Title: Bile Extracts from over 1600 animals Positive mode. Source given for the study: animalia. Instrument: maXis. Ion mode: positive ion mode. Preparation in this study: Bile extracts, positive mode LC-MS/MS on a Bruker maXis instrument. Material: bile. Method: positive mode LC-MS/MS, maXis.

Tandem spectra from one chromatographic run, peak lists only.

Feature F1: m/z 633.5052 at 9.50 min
* 226.9518;1000
* 633.4988;761
* 631.4890;388
* 158.9642;359
* 195.1046;91
* 630.5001;79
* 223.1224;74
* 321.2302;71
* 631.4006;67
* 545.4572;60

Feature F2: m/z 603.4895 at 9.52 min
* 603.4935;1000
* 601.4749;932
* 200.9512;284
* 347.2502;241
* 319.2174;157
* 226.9511;141
* 321.2426;126
* 216.9264;100
* 158.9596;96
* 293.2024;95

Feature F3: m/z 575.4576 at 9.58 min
* 575.4608;1000
* 573.4725;579
* 319.2123;130
* 573.3474;117
* 572.5011;114
* 321.2367;112
* 158.9676;110
* 572.5873;90
* 347.2607;82
* 305.2143;76

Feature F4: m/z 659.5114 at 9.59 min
* 659.5167;1000
* 657.5330;198
* 226.9493;167
* 589.4874;156
* 200.9540;145
* 347.2567;106
* 591.4828;102
* 321.2401;98
* 158.9622;87
* 657.6385;74

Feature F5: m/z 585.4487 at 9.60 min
* 585.4460;1000
* 158.9655;130
* 226.9538;107
* 529.3698;103
* 545.3983;77
* 583.4460;76
* 216.9240;75
* 107.9613;74
* 583.4867;73
* 343.2596;72

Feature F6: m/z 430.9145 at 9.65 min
* 158.9630;1000
* 226.9526;664
* 158.9353;194
* 163.0226;45

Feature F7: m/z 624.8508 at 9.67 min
* 622.0312;1000
* 226.9500;348
* 216.9199;265
* 623.0272;264
* 540.0110;148
* 477.9897;131
* 621.4970;128
* 158.9684;125
* 218.9209;116
* 200.9526;111

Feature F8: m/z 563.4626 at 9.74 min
* 226.9515;1000
* 158.9594;697
* 563.4634;336
* 197.0780;183
* 561.4434;140
* 561.5045;128
* 560.4656;90
* 158.9185;66
* 107.0765;56
* 153.0542;53

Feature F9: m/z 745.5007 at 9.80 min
* 200.9522;1000
* 336.9257;276
* 685.4210;266
* 270.9605;202
* 226.9425;157
* 606.5131;102
* 743.5682;97
* 135.0036;91
* 677.4802;85
* 307.1463;79

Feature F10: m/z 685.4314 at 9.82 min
* 685.4310;1000

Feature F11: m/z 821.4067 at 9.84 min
* 685.4354;1000
* 686.4377;403
* 226.9479;210
* 216.9215;74
* 158.9547;64
* 685.3054;58
* 344.8714;55
* 685.2460;54
* 687.4737;52
* 200.9507;50

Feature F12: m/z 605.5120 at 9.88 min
* 200.9539;1000
* 603.4894;934
* 349.2657;678
* 347.2482;608
* 602.5001;146
* 348.2621;141
* 336.9261;120
* 209.1197;103
* 325.2010;103
* 226.9560;98

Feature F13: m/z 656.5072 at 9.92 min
* 588.5259;1000
* 589.5326;377
* 589.4858;367
* 590.5386;149
* 588.4418;106
* 226.9508;91
* 590.4866;77
* 158.9623;68
* 654.5227;59
* 656.5018;58

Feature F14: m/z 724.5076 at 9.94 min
* 685.4347;1000
* 686.4378;353
* 588.5272;139
* 589.5399;76
* 687.4276;73
* 686.3415;49
* 589.4624;38
* 226.9546;29
* 685.2455;23
* 216.9213;21

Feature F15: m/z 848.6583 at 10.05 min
* 848.6571;1000
* 226.9502;461
* 158.9630;207
* 200.9532;177
* 243.9491;126
* 216.9138;116
* 336.9303;91
* 641.5189;86
* 352.9120;79
* 302.9650;67

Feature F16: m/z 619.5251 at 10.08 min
* 619.5205;1000
* 617.5126;894
* 540.0148;454
* 236.2329;373
* 477.9880;277
* 539.9604;267
* 558.0172;240
* 616.5325;214
* 289.9464;209
* 477.9424;190

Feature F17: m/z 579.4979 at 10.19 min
* 579.4985;1000
* 250.2539;116
* 164.1179;64
* 240.9800;56
* 224.2378;53
* 577.4904;51
* 576.5089;49
* 106.9516;48
* 219.1641;47
* 576.4704;47

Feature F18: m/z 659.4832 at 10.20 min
* 591.4997;1000
* 592.4949;352
* 593.5002;93
* 657.5529;79
* 301.2089;60
* 657.4895;33
* 218.9268;26
* 656.5605;23
* 251.1197;22
* 589.4906;21

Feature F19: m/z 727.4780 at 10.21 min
* 591.4920;1000
* 592.4988;413
* 685.4329;330
* 686.4426;170
* 593.5024;137
* 725.5819;104
* 686.3878;73
* 158.9617;68
* 658.5727;49
* 226.9566;45

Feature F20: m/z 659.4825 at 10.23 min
* 591.4961;1000
* 592.4988;318
* 592.4276;76
* 657.5491;66
* 591.3541;45
* 593.5015;44
* 592.3836;30
* 545.4558;24
* 139.0356;22

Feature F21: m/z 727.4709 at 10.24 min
* 591.4943;1000
* 592.4996;386
* 685.4357;214
* 686.4343;132
* 158.9633;99
* 658.5765;69
* 685.3528;61
* 593.5012;56
* 226.9499;53
* 592.3895;46

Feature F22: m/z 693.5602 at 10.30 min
* 693.5659;1000
* 226.9514;893
* 158.9626;244
* 216.9250;215
* 691.5648;192
* 690.5680;157
* 353.9016;135
* 218.9095;104
* 153.0453;97
* 335.3276;91

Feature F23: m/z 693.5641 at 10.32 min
* 693.5607;1000
* 226.9529;395
* 216.9220;193
* 691.5538;96
* 691.5922;82
* 200.9395;74
* 352.8915;57
* 218.9125;55
* 158.9649;53
* 629.5201;46

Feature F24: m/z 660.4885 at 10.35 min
* 591.4905;1000
* 592.5015;367
* 658.5597;134
* 313.2701;89
* 657.5637;76
* 226.9488;67
* 335.2422;67
* 294.1650;55
* 169.0376;53
* 593.4935;51

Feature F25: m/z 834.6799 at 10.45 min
* 226.9505;1000
* 834.6846;635
* 362.9289;303
* 158.9637;260
* 430.9084;169
* 832.6656;109
* 294.9282;83
* 200.9503;60
* 831.6457;51
* 511.3786;44

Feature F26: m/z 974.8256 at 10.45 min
* 226.9503;1000
* 430.9149;384
* 362.9266;354
* 294.9384;245
* 158.9664;146
* 216.9212;122
* 566.8755;79
* 835.6700;67
* 498.8979;65
* 336.9177;59

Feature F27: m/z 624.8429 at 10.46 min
* 622.0268;1000
* 226.9478;372
* 216.9191;293
* 540.0004;199
* 623.0349;194
* 158.9575;165
* 455.9899;129
* 200.9507;121
* 311.3084;87
* 289.9362;87

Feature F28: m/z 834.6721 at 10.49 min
* 226.9505;1000
* 362.9247;309
* 158.9650;292
* 832.6502;176
* 430.9179;164
* 769.5536;63
* 294.9198;61
* 498.8824;52
* 226.8926;50
* 631.4808;50

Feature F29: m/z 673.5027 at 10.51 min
* 200.9527;1000
* 605.5058;500
* 606.5089;261
* 226.9507;130
* 671.5576;124
* 603.5224;121
* 336.9240;119
* 158.9614;113
* 606.4698;108
* 607.5142;103

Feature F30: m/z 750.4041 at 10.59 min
* 709.3834;1000
* 711.3820;494
* 710.3757;466
* 712.3776;183
* 616.5577;164
* 226.9507;149
* 747.5750;74
* 158.9553;60
* 616.4975;60
* 713.3867;58

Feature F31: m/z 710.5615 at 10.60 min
* 642.5784;1000
* 643.5864;567
* 226.9522;191
* 644.5499;140
* 200.9425;126
* 642.4512;81
* 707.6038;74
* 216.9245;48
* 158.9623;47
* 707.4629;43

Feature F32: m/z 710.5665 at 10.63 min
* 642.5752;1000
* 643.5748;440
* 200.9511;171
* 642.4798;114
* 226.9487;99
* 642.4393;79
* 707.5446;59
* 644.5334;53
* 644.5741;53
* 336.9261;49

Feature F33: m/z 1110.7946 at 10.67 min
* 226.9503;1000
* 430.9139;496
* 362.9257;344
* 634.8817;233
* 498.9033;220
* 294.9447;179
* 566.8867;178
* 158.9611;148
* 634.8459;114
* 216.9149;113

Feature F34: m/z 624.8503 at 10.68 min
* 622.0316;1000
* 226.9449;318
* 216.9192;304
* 623.0322;260
* 158.9636;241
* 540.0090;201
* 237.2422;159
* 558.0077;139
* 236.2417;136
* 218.9140;114

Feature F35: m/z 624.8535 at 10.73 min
* 622.0349;1000
* 226.9520;351
* 216.9216;309
* 623.0346;252
* 539.9943;138
* 158.9582;137
* 200.9529;136
* 621.9221;131
* 477.9866;92
* 218.9153;87

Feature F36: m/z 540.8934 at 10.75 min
* 200.9518;1000
* 134.9992;277
* 158.9645;147
* 134.0153;105
* 256.2578;95
* 336.9253;81
* 311.2942;79
* 267.0573;71
* 252.8732;64
* 257.2528;59

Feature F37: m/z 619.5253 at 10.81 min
* 619.5294;1000
* 617.5322;400
* 540.0089;375
* 558.0197;219
* 616.5400;202
* 236.2355;130
* 477.9959;130
* 478.9877;111
* 236.2152;108
* 455.9961;99

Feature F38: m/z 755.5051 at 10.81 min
* 619.5287;1000
* 620.5284;409
* 621.5291;103
* 158.9629;72
* 619.3809;39
* 711.3433;22
* 753.6185;20

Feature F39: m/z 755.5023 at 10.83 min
* 619.5214;1000
* 620.5282;352
* 621.5369;122
* 158.9669;56
* 619.3552;30
* 621.4692;27

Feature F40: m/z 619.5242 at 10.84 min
* 619.5237;1000
* 617.5472;232
* 617.5220;211
* 477.9908;104
* 236.2376;66
* 616.5479;62
* 540.0029;61
* 539.9627;57
* 331.9502;55
* 415.9752;54

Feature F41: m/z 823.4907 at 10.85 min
* 158.9640;1000
* 226.9506;605
* 619.5214;482
* 620.5270;222
* 227.9539;63
* 686.5781;48
* 160.9701;43
* 158.9085;42
* 621.5391;40
* 686.6304;37

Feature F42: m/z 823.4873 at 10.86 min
* 158.9628;1000
* 226.9508;714
* 619.5226;395
* 158.9347;116
* 189.8965;115
* 620.5179;90
* 620.4827;58
* 686.6029;57
* 621.5366;54
* 686.4256;49

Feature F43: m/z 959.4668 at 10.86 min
* 226.9514;1000
* 158.9624;530
* 294.9375;166
* 227.9536;53
* 619.5261;45
* 362.9310;31
* 159.9627;27
* 228.9512;25
* 957.7608;24
* 955.7832;21

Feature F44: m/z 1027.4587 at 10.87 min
* 226.9511;1000
* 158.9646;169
* 294.9383;144
* 362.9305;105
* 227.9550;56
* 430.9193;31

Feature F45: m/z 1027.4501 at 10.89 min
* 226.9514;1000
* 158.9649;154
* 294.9390;129
* 362.9261;78
* 430.9160;57
* 226.8921;27
* 227.9488;26

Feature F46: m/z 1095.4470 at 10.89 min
* 226.9514;1000
* 362.9261;241
* 294.9387;172
* 158.9659;118
* 430.9106;105
* 294.9040;43
* 498.9067;36
* 363.9147;24
* 498.8616;20
* 430.8228;20

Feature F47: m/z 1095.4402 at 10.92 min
* 226.9501;1000
* 362.9245;202
* 294.9295;104
* 158.9681;95
* 227.9577;82
* 430.9117;70
* 430.8621;30
* 228.9580;26
* 363.9300;24

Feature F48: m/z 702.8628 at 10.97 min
* 226.9481;1000
* 158.9627;236
* 362.9311;71
* 294.9408;68
* 700.5739;43
* 227.9596;39
* 430.8719;35
* 430.9105;32
* 699.5914;28
* 158.9328;26

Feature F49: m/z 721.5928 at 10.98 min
* 721.5911;1000
* 226.9505;235
* 719.5778;126
* 243.9406;115
* 719.6384;88
* 158.9629;79
* 656.5807;65
* 718.6046;61
* 244.9750;55
* 604.4992;45

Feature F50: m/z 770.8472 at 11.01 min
* 226.9498;1000
* 362.9271;208
* 158.9641;191
* 294.9315;109
* 430.9187;93
* 227.9498;57
* 727.4579;55
* 706.6275;50
* 200.9527;44
* 729.4608;37

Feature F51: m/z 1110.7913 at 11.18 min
* 226.9496;1000
* 430.9176;457
* 362.9258;267
* 498.8754;204
* 634.8716;192
* 294.9357;154
* 566.8825;142
* 498.9116;140
* 702.8679;126
* 158.9618;89

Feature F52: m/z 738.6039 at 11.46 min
* 670.6065;1000
* 226.9482;562
* 671.6144;465
* 670.5312;184
* 158.9678;139
* 200.9464;94
* 736.5687;93
* 336.9381;75
* 672.6222;73
* 430.9009;73

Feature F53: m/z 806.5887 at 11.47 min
* 670.6140;1000
* 226.9531;699
* 671.6078;272
* 158.9580;246
* 362.9287;119
* 672.6252;115
* 670.5084;102
* 294.9316;87
* 195.0815;74
* 430.9169;74

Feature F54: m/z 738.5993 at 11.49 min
* 670.6116;1000
* 226.9511;410
* 671.6024;339
* 158.9643;128
* 672.6136;99
* 671.5366;94
* 671.4819;59
* 736.5523;49
* 367.2465;49
* 134.9906;47

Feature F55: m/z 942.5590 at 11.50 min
* 226.9517;1000
* 158.9624;236
* 294.9379;149
* 362.9265;110
* 430.9072;102
* 670.6107;76
* 270.9647;51
* 227.9565;48
* 670.5580;48
* 200.9553;44

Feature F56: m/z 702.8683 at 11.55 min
* 226.9533;1000
* 158.9644;265
* 362.9284;100
* 430.9192;55
* 294.9391;45
* 227.9536;31

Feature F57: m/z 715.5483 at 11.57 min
* 647.5623;1000
* 648.5712;418
* 644.6054;188
* 645.5724;131
* 645.6069;116
* 647.4485;116
* 226.9529;116
* 329.2447;87
* 649.5627;80
* 646.6199;79

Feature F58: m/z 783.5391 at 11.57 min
* 647.5568;1000
* 648.5708;564
* 648.5210;266
* 644.6083;169
* 649.5648;146
* 226.9521;143
* 646.6103;118
* 158.9616;117
* 645.5838;87
* 647.4246;87

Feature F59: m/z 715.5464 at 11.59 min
* 647.5580;1000
* 648.5607;449
* 649.5629;110
* 644.5892;71
* 329.2410;63
* 645.5977;46
* 649.5075;21
* 713.5951;20

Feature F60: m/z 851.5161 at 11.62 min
* 158.9620;1000
* 226.9501;522
* 647.5546;292
* 648.5530;160
* 647.4575;73
* 848.7028;38
* 127.1451;30
* 159.9624;28
* 227.9539;28
* 649.5773;27

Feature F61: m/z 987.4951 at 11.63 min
* 226.9489;1000
* 158.9628;306
* 294.9388;114
* 227.9552;46
* 228.9627;26
* 292.9583;23
* 362.9083;23
* 226.8683;21

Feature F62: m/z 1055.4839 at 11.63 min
* 226.9498;1000
* 158.9599;146
* 362.9270;136
* 294.9408;124
* 227.9552;49
* 430.9109;47
* 647.5560;25

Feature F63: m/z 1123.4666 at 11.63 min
* 226.9498;1000
* 362.9271;204
* 430.9107;130
* 294.9412;103
* 158.9597;64
* 430.8719;55
* 227.9463;39
* 226.8842;26
* 294.8865;23

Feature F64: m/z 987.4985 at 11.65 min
* 226.9501;1000
* 158.9636;353
* 294.9376;136
* 227.9552;66
* 362.9317;31
* 647.5558;25
* 648.5424;23

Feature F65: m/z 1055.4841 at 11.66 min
* 226.9521;1000
* 294.9359;178
* 158.9642;150
* 362.9202;76
* 430.9051;47
* 227.9574;27
* 228.9576;22

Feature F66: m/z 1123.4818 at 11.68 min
* 226.9530;1000
* 362.9240;277
* 158.9666;122
* 430.9168;85
* 294.9406;67
* 498.9161;56
* 227.9573;56
* 362.8420;41
* 294.9056;22

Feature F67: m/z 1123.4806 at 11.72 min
* 226.9524;1000
* 362.9211;203
* 430.9129;184
* 158.9635;126
* 498.9022;94
* 294.9357;93
* 227.9511;60
* 228.9518;51
* 431.9173;29
* 294.8898;27

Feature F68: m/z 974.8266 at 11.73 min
* 226.9534;1000
* 430.9141;349
* 362.9290;318
* 294.9400;111
* 498.9044;97
* 431.9130;70
* 566.8801;68
* 216.9262;58
* 702.8687;39
* 486.3271;34

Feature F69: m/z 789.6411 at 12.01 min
* 226.9515;1000
* 243.9444;225
* 158.9621;215
* 787.6634;113
* 379.9183;95
* 211.0927;85
* 244.9772;83
* 362.9265;83
* 227.9585;75
* 294.9444;72

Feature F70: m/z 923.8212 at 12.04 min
* 226.9503;1000
* 430.9124;199
* 447.9030;166
* 362.9233;156
* 158.9622;147
* 243.9323;138
* 226.9030;92
* 200.9581;79
* 294.9426;62
* 227.9635;60

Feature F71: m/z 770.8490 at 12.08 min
* 226.9505;1000
* 158.9621;160
* 362.9263;134
* 294.9233;68
* 430.9129;48
* 227.9545;37

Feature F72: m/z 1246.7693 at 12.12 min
* 226.9508;1000
* 430.9120;508
* 362.9248;453
* 498.8922;237
* 158.9589;203
* 566.8748;171
* 702.8746;166
* 634.8728;157
* 294.9432;129
* 770.8531;107

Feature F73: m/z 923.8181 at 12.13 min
* 226.9500;1000
* 243.9372;242
* 379.9163;168
* 158.9630;167
* 430.9113;135
* 200.9519;113
* 362.9244;111
* 227.9584;89
* 447.9044;89
* 216.9244;81

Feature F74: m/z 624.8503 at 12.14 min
* 622.0294;1000
* 226.9505;298
* 200.9558;291
* 216.9201;261
* 540.0059;175
* 158.9617;160
* 477.9999;137
* 623.0316;128
* 455.9853;124
* 477.9688;88

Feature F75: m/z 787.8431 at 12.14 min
* 226.9509;1000
* 158.9586;349
* 184.0707;346
* 243.9436;182
* 200.9506;136
* 336.9235;129
* 310.9246;113
* 362.9241;91
* 294.9370;89
* 379.9083;80

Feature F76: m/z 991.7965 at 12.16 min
* 226.9510;1000
* 158.9651;305
* 243.9408;215
* 378.9081;207
* 362.9194;196
* 200.9506;187
* 379.9182;163
* 447.9039;162
* 430.9264;142
* 430.8911;136

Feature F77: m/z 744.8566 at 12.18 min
* 200.9498;1000
* 336.9231;268
* 226.9498;130
* 158.9621;68
* 404.8860;58
* 268.9329;44
* 404.9189;37
* 270.9820;26
* 135.0057;25
* 317.8690;23

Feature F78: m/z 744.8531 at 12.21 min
* 200.9517;1000
* 336.9261;692
* 226.9498;659
* 404.9100;562
* 472.8891;259
* 216.9205;172
* 158.9621;165
* 540.8932;90
* 268.9357;69
* 488.8709;62

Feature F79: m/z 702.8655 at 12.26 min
* 226.9515;1000
* 158.9646;196
* 362.9249;101
* 430.9150;61
* 227.9516;32
* 294.9333;31

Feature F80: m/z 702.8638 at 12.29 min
* 226.9509;1000
* 158.9630;240
* 362.9245;109
* 227.9577;48
* 294.9394;47
* 430.9180;21
* 226.8886;20

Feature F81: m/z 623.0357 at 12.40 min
* 540.0041;1000
* 623.0345;848
* 558.0194;500
* 477.9901;479
* 475.9976;311
* 393.9684;252
* 455.9819;231
* 415.9719;231
* 541.0091;198
* 413.9857;197

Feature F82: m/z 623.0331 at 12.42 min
* 540.0059;1000
* 623.0309;823
* 477.9883;396
* 558.0175;272
* 393.9681;270
* 455.9824;223
* 475.9926;209
* 331.9488;156
* 413.9748;128
* 415.9642;121

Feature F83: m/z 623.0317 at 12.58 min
* 540.0070;1000
* 623.0339;926
* 477.9908;434
* 558.0162;383
* 455.9861;315
* 475.9937;274
* 393.9693;258
* 415.9704;161
* 413.9760;152
* 331.9521;152

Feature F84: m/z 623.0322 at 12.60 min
* 540.0059;1000
* 623.0329;822
* 477.9911;380
* 558.0192;338
* 393.9672;227
* 455.9904;191
* 415.9737;191
* 475.9906;173
* 413.9753;153
* 541.0098;130

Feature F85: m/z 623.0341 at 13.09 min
* 540.0049;1000
* 623.0316;991
* 477.9919;457
* 558.0149;368
* 475.9916;273
* 455.9870;257
* 393.9682;233
* 413.9742;177
* 331.9537;140
* 415.9737;140

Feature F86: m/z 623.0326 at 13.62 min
* 540.0075;1000
* 623.0310;961
* 477.9888;425
* 558.0140;337
* 393.9718;241
* 475.9902;210
* 455.9888;206
* 415.9715;174
* 331.9525;163
* 413.9768;144

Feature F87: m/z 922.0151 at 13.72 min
* 922.0177;1000
* 789.9869;54
* 789.9461;51
